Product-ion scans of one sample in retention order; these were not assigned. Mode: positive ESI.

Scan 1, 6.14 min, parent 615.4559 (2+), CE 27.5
strong (>30%): 89.060 133.086 177.112
medium (5-30%): 85.102 87.045 96.964 97.102 102.068 117.091 131.071 134.090 149.117 199.126 221.139 343.131 411.120
weak (<5%): 111.117 124.081

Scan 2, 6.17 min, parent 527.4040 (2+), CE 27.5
strong (>30%): 89.060 133.086
medium (5-30%): 85.102 87.045 96.963 107.071 117.091 124.081 131.071 134.089 135.117 149.118 164.921 177.112 221.138 283.176 327.202 357.147

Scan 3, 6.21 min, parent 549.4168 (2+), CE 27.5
strong (>30%): 89.060 95.086 133.086 177.112
medium (5-30%): 81.071 83.086 85.102 87.045 96.963 97.102 109.102 111.117 117.091 121.102 123.117 135.117 149.117 549.415

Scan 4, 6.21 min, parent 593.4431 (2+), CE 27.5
strong (>30%): 89.060 133.086
medium (5-30%): 83.086 85.102 87.045 95.086 96.963 97.102 107.071 109.102 117.091 131.071 149.118 175.097 177.112 221.139 313.274 372.166

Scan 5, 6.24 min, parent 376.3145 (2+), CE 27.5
strong (>30%): 102.092 123.117 302.197 368.353 376.314
medium (5-30%): 62.061 65.685 81.071 135.117 234.178 311.295 369.356 424.306 441.333 568.458
weak (<5%): 95.086 222.879 569.461

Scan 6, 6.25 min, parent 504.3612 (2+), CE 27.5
strong (>30%): 232.908 347.177 403.240
medium (5-30%): 89.060 96.965 102.092 123.117 133.086 164.921 202.108 232.898 291.114 300.896 340.321 407.235 407.337 459.303 463.297

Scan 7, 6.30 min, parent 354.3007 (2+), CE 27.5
strong (>30%): 58.066 103.076 123.117 258.170 311.295 354.300 368.353
medium (5-30%): 59.050 62.061 66.296 80.949 81.071 88.076 102.092 140.144 212.165 380.281 397.307

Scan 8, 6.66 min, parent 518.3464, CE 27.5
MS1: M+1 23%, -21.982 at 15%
strong (>30%): 518.346
medium (5-30%): 159.065
weak (<5%): 57.071 71.086 80.949 87.045 89.060 95.086 96.964 111.045 133.086 145.122 164.921 222.879 280.891 338.009 381.301 393.299

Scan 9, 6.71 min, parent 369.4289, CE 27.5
strong (>30%): 327.078 369.429
medium (5-30%): 164.921
weak (<5%): 57.071 80.948 90.977 95.086 96.922 96.963 96.966 107.967 232.908 233.037 324.326 328.082

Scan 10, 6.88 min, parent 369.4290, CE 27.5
strong (>30%): 327.078 369.429
medium (5-30%): 80.949 164.921
weak (<5%): 57.071 81.070 90.977 95.086 96.963 107.967 109.102 232.908 233.037 324.326 328.082

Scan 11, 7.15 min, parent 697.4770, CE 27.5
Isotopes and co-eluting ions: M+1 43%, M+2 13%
strong (>30%): 697.476
weak (<5%): 57.071 67.055 95.086 96.963 110.992 164.921 251.013 265.872 288.921 357.148 385.180 393.166 419.289 425.136 625.780 648.428 688.098

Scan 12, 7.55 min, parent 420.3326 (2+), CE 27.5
strong (>30%): 71.086 80.948 89.060 135.117 191.180 195.123
medium (5-30%): 66.298 85.102 90.977 95.086 121.101 133.086 149.023 151.097 158.964 164.920 216.923 249.898

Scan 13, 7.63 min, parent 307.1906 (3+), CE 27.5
strong (>30%): 149.024 164.921
medium (5-30%): 71.086 85.102 167.034 191.070 209.081
weak (<5%): 66.358 90.977 180.895 222.879 307.189

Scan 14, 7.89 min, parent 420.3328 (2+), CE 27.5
strong (>30%): 80.948 89.060 135.117 191.180 195.123
medium (5-30%): 66.007 71.086 90.977 95.086 121.102 133.086 151.097 153.127 158.964 164.921 171.138 216.923 226.952

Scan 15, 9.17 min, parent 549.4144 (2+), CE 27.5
strong (>30%): 355.285 549.414
medium (5-30%): 81.071 83.086 85.102 89.060 95.086 109.102 127.112 133.086 155.143 377.266 383.316 405.298
weak (<5%): 97.102 123.117 137.133 177.112

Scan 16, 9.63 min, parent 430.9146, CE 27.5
strong (>30%): 90.977 158.964 164.083 165.091
medium (5-30%): 166.094 205.122 224.141 226.952 294.879
weak (<5%): 96.965 107.967 136.089 149.096 164.921 177.091 206.126 311.295 371.163

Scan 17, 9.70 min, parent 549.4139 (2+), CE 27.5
strong (>30%): 355.284 549.414
medium (5-30%): 81.071 83.086 85.102 89.060 95.086 97.102 109.102 123.117 127.112 133.086 135.117 155.143 177.112 377.267 383.316 405.298

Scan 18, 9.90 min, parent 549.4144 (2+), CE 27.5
strong (>30%): 355.284 549.414
medium (5-30%): 81.071 83.086 85.102 89.060 95.086 97.102 109.102 121.102 123.117 133.086 135.117 155.143 177.112 377.266 383.316 405.298

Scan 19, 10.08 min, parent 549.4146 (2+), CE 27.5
strong (>30%): 89.060 355.285 549.414
medium (5-30%): 81.071 83.086 85.102 95.086 96.964 97.102 109.102 121.102 123.117 133.086 135.117 155.143 377.267 383.316 405.299

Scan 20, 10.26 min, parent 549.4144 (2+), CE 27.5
strong (>30%): 355.284 549.413
medium (5-30%): 81.071 83.086 85.102 89.060 95.086 97.102 109.102 121.101 127.112 133.086 135.117 155.143 177.112 377.267 383.316 405.298

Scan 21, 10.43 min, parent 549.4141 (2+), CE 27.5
strong (>30%): 355.284 549.414
medium (5-30%): 81.071 83.086 85.102 89.060 95.086 97.102 109.102 121.102 123.117 133.086 135.117 137.133 155.143 377.267 383.315 405.298

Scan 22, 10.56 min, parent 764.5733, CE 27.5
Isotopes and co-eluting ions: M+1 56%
strong (>30%): 102.128
weak (<5%): 74.097

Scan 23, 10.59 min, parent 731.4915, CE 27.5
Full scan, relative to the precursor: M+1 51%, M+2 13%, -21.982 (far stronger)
strong (>30%): 69.046

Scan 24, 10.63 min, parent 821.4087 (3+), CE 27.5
strong (>30%): 685.436
weak (<5%): 521.457 522.461 548.477 550.492 726.462 745.494

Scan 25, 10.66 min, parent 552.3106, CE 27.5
strong (>30%): 384.144 440.207 496.270
medium (5-30%): 57.071 327.078 328.082 383.141 439.204 495.266 500.265
weak (<5%): 89.060 133.086 135.117 443.199 444.202 499.261

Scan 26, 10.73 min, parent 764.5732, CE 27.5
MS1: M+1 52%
strong (>30%): 102.128

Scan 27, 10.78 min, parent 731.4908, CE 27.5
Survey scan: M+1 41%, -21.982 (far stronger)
strong (>30%): 69.046
weak (<5%): 96.964 495.267

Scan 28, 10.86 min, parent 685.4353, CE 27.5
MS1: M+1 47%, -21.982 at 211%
strong (>30%): 685.437
weak (<5%): 65.909

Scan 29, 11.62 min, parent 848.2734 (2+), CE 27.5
strong (>30%): 299.062 355.070 359.029 549.488
medium (5-30%): 167.056 223.064 225.043 285.010 341.109 345.068 371.101 373.081 415.128 419.086 429.089 575.504 577.520 603.535

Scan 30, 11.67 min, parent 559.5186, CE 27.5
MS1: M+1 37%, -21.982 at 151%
strong (>30%): 559.518
weak (<5%): 96.965

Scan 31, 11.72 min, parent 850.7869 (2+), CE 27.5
strong (>30%): 551.504 577.520
medium (5-30%): 239.237 265.253 549.489 605.550
weak (<5%): 121.102 123.117 135.117 137.133 299.062 355.070 356.071 357.067 359.029 550.492 576.508 579.529

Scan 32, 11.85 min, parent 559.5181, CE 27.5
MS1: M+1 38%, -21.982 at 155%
strong (>30%): 559.519
weak (<5%): 559.428 559.591 559.609

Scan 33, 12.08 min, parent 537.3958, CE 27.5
strong (>30%): 282.279
medium (5-30%): 281.295 299.306 537.396
weak (<5%): 96.964 254.248 310.311

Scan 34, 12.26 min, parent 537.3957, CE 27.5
strong (>30%): 282.279 537.396
medium (5-30%): 281.295 299.306
weak (<5%): 57.071 71.086 96.964

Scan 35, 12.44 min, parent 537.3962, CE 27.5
strong (>30%): 282.279 537.396
medium (5-30%): 281.295 299.306
weak (<5%): 57.071 71.086 81.070 95.086 96.964 343.132

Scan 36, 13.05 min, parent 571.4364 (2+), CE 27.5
strong (>30%): 89.060 96.965 133.086 177.112
medium (5-30%): 85.102 87.045 90.064 111.117 117.091 134.090 149.118 164.921 178.115 228.765 255.232 343.133 371.226 1080.042

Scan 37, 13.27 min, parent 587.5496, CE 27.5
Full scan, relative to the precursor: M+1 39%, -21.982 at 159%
strong (>30%): 587.549
weak (<5%): 96.964

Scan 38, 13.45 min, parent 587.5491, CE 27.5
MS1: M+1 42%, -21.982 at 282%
strong (>30%): 587.550
weak (<5%): 65.883

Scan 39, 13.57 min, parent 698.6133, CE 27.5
strong (>30%): 167.056 225.043 239.095 299.062
medium (5-30%): 73.047 91.058 133.105 149.045 209.103 221.084 281.142 285.101 295.103 313.114 341.109 369.122
weak (<5%): 227.022 240.095

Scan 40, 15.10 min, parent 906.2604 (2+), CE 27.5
strong (>30%): 225.043 239.095 299.062 355.070 359.029 429.089
medium (5-30%): 167.056 209.103 221.085 281.142 285.010 415.038 415.128 418.996 419.087 604.538 605.550 606.554

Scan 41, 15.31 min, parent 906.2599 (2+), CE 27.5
strong (>30%): 225.043 239.095 299.062 355.070 359.029 429.090 604.539 605.550 606.554
medium (5-30%): 135.117 167.056 221.085 265.253 285.010 415.128 419.086 577.519 603.536

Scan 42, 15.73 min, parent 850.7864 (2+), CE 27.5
strong (>30%): 551.504 577.520
medium (5-30%): 225.043 239.095 241.092 265.253 549.489
weak (<5%): 121.102 123.117 167.056 227.040 239.237 240.095 299.063 301.059 550.493 579.531 605.552

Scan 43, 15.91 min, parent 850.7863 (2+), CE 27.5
strong (>30%): 551.504 577.520
medium (5-30%): 225.043 239.095 239.237 241.092 265.253 549.489 605.550
weak (<5%): 121.101 123.117 135.117 167.056 227.040 240.095 301.059 550.492 579.531

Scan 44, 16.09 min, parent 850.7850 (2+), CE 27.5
strong (>30%): 551.504 577.520
medium (5-30%): 239.237 265.253 549.489 550.493
weak (<5%): 121.102 123.117 135.117 137.133 313.274 535.473 563.505 575.504 576.508 578.522 579.534 605.551

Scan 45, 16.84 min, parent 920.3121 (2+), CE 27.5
strong (>30%): 225.043 239.095 299.062
medium (5-30%): 149.045 167.056 209.103 221.084 281.142 285.101 295.104 317.209 319.225 369.122 601.520 602.523 604.539 637.481 638.484

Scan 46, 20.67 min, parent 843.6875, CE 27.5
strong (>30%): 67.055 81.070 92.033 95.086 96.963 96.966 109.102 113.019 149.099 211.763 230.006 253.218 253.267 351.842 436.834 511.658 566.744 638.597

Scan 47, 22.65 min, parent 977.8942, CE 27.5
strong (>30%): 909.789
medium (5-30%): 90.092 603.536 605.551 625.517 627.533
weak (<5%): 90.977 95.086 101.084 101.088 265.253

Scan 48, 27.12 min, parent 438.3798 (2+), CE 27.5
strong (>30%): 80.949 89.060 133.086 239.149
medium (5-30%): 66.343 71.086 90.977 96.964 107.071 107.967 149.118 151.097 158.964 175.955 177.112 195.123 216.923 226.952

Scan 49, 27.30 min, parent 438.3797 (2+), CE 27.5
strong (>30%): 80.949 89.060 133.086 239.149
medium (5-30%): 66.344 85.102 90.977 107.071 107.967 149.117 151.097 158.964 175.954 177.112 195.123 216.923 227.201 243.942

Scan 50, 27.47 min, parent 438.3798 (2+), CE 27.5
strong (>30%): 80.949 89.060 133.086 239.149
medium (5-30%): 65.649 65.651 90.977 96.963 107.071 107.967 149.117 151.096 158.964 177.112 195.123 216.923 226.952 243.942

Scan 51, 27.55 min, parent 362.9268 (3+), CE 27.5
strong (>30%): 90.977 158.964
medium (5-30%): 89.060 139.043 149.024 226.952 251.047
weak (<5%): 133.086 151.096 195.123

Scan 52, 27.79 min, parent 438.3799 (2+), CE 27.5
strong (>30%): 80.948 89.060 133.086 239.149
medium (5-30%): 65.530 71.086 85.102 90.977 96.964 107.071 107.967 149.117 151.097 158.964 177.112 195.123 216.923 226.952

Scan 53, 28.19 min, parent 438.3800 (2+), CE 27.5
strong (>30%): 80.949 89.060 133.086 239.149
medium (5-30%): 65.531 90.977 96.965 107.071 107.967 149.117 151.097 158.964 175.955 177.112 195.123 216.923 226.952
weak (<5%): 227.201

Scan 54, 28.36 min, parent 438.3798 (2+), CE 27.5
strong (>30%): 80.949 89.060 133.086 216.923 239.149
medium (5-30%): 66.348 85.102 90.977 96.964 107.071 107.967 149.118 151.097 158.964 177.112 195.123 226.952 243.942

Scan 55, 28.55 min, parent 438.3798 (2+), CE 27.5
strong (>30%): 80.949 89.060 133.086 239.149
medium (5-30%): 66.350 90.977 98.919 107.071 107.967 149.117 151.097 158.964 175.955 177.112 195.123 216.923 226.952 243.942

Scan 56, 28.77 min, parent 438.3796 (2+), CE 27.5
strong (>30%): 80.948 89.060 133.086 239.149
medium (5-30%): 66.348 90.977 96.964 107.071 107.967 149.117 151.097 158.964 175.955 177.112 195.123 216.923 226.952 243.942

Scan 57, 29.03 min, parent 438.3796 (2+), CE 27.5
strong (>30%): 80.949 89.060 90.977 107.967 133.086 216.923 239.149
medium (5-30%): 66.350 107.071 149.118 151.097 158.964 175.955 177.112 195.123 226.952 227.201 243.942

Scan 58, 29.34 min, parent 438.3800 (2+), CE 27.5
strong (>30%): 80.949 89.060 133.086 239.149
medium (5-30%): 66.349 71.086 90.977 107.071 107.967 149.117 151.097 158.964 175.955 177.112 195.123 216.923 226.952 243.942

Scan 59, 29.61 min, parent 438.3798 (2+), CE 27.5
strong (>30%): 80.948 89.060 133.086 216.923 239.149
medium (5-30%): 71.086 90.977 96.962 96.966 107.071 107.967 149.118 151.097 158.964 175.955 177.112 195.123 226.952

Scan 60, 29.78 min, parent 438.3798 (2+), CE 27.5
strong (>30%): 80.949 89.060 90.977 133.086 216.923 239.149
medium (5-30%): 71.086 96.962 96.965 107.071 107.967 149.118 151.097 158.964 177.112 195.123 226.952 243.942

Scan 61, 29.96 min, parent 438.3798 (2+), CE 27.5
strong (>30%): 80.949 89.060 90.977 133.086 216.923 239.149
medium (5-30%): 66.351 71.086 107.071 107.967 149.118 151.097 158.964 175.955 177.112 195.123 226.952 243.942

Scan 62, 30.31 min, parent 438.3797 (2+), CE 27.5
strong (>30%): 80.949 89.060 133.086 216.923 239.149
medium (5-30%): 66.350 90.977 96.964 107.071 107.967 149.117 151.097 158.964 177.112 195.123 226.952 243.942
weak (<5%): 71.086

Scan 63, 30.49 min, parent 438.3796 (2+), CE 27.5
strong (>30%): 80.949 89.060 90.977 133.086 216.923 239.149
medium (5-30%): 65.795 96.964 107.071 107.967 149.117 151.097 158.964 177.112 195.123 226.952 227.200 243.942

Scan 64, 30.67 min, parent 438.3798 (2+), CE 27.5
strong (>30%): 80.949 89.060 107.967 133.086 216.923 239.149
medium (5-30%): 90.977 96.962 96.966 107.071 149.117 151.097 158.964 177.112 195.123 226.952 227.201 243.942

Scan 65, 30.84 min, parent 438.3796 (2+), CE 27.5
strong (>30%): 80.949 89.060 133.086 216.923 239.149
medium (5-30%): 66.172 71.086 90.977 98.919 107.071 107.967 149.117 151.097 158.964 177.112 195.123 226.952 227.201

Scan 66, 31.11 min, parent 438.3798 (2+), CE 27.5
strong (>30%): 80.949 89.060 133.086 239.149
medium (5-30%): 65.793 65.795 90.977 96.965 98.919 107.967 149.117 151.097 158.964 175.954 177.112 195.123 216.923 226.952

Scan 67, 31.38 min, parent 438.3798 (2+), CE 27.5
strong (>30%): 80.949 89.060 90.977 133.086 216.923 239.149
medium (5-30%): 66.350 71.086 107.071 107.967 149.117 151.096 158.964 175.954 177.112 195.123 226.951 243.941

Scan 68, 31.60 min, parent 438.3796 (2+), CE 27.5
strong (>30%): 80.949 89.060 90.977 133.086 216.923 239.149
medium (5-30%): 96.963 96.966 98.920 107.071 107.967 149.117 151.097 158.964 177.112 195.123 226.952 243.942

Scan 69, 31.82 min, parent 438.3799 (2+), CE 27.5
strong (>30%): 80.949 89.060 90.977 133.086 216.923 239.149
medium (5-30%): 66.467 98.919 107.071 107.967 149.117 151.097 158.964 175.955 177.112 195.123 226.952 243.942

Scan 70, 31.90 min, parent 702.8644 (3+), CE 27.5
strong (>30%): 226.952
medium (5-30%): 158.964 294.940 362.927
weak (<5%): 430.915

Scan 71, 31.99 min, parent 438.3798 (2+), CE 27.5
strong (>30%): 80.949 89.060 90.977 133.086 158.964 216.923 239.149
medium (5-30%): 65.668 71.086 98.919 107.071 107.967 149.117 151.097 177.112 195.123 226.952 243.942

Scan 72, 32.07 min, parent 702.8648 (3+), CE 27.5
strong (>30%): 226.952
medium (5-30%): 158.964 294.939 362.927
weak (<5%): 430.915

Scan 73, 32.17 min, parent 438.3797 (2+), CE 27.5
strong (>30%): 80.949 89.060 133.086 216.923 239.149
medium (5-30%): 65.597 90.977 96.963 107.967 149.118 151.097 158.964 175.955 177.113 195.123 226.952 243.942
weak (<5%): 98.920

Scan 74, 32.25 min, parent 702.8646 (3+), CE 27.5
strong (>30%): 226.952
medium (5-30%): 158.964 294.939 362.927
weak (<5%): 430.914

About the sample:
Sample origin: Homo sapiens
Acquired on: Thermo Q Exactive Orbitrap
Material: adipose tissue
Extract: hexane phase (neutral lipids)
Clinical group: healthy
This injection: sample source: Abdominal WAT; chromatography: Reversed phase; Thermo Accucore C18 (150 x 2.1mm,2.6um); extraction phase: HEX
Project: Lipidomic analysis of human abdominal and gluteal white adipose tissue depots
